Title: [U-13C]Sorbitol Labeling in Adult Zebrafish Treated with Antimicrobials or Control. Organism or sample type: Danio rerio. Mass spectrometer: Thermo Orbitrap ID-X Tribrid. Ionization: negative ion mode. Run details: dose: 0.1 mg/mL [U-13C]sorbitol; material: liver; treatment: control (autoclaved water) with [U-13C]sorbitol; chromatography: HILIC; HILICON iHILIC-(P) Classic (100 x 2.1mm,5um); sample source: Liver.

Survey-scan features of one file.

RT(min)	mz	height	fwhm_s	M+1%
1.35	784.492	4.3e3	5	54
1.35	720.498	3.5e3	4	-
1.35	802.539	3.5e3	5	-
1.35	851.563	3.5e3	6	-
1.35	723.520	3.2e3	4	-
1.36	838.561	1.1e5	7	49
1.36	788.524	1.0e5	5	44
1.36	816.576	1.0e5	6	47
1.36	842.592	4.4e4	6	53
1.36	746.513	2.5e4	5	52
1.36	846.622	2.4e4	6	45
1.36	776.524	2.3e4	5	47
1.36	814.539	1.6e4	5	50
1.36	555.273	1.5e4	5	36
1.36	911.564	1.5e4	7	64
1.36	909.550	1.3e4	5	-
1.36	820.514	1.2e4	5	51
1.36	814.561	1.1e4	5	50
1.36	760.493	1.1e4	4	59
1.36	214.189	7.7e3	5	-
1.36	804.577	6.1e3	5	50
1.36	812.524	5.7e3	4	-
1.36	810.529	5.6e3	4	-
1.36	224.165	5.3e3	5	-
1.36	745.558	4.8e3	4	-
1.36	895.534	4.3e3	5	-
1.36	853.579	3.5e3	5	-
1.36	848.581	3.4e3	5	-
1.36	285.171	3.3e3	5	-
1.36	96.064	3.0e3	7	-
1.37	806.498	7.1e4	5	51
1.37	736.493	6.6e4	5	43
1.37	297.170	2.0e4	5	19
1.37	879.503	1.6e4	5	66
1.37	832.514	1.5e4	4	64
1.37	742.540	1.4e4	4	38
1.37	869.519	1.4e4	5	47
1.37	871.534	1.4e4	5	57
1.37	716.524	1.3e4	6	49
1.37	307.155	9.4e3	5	-
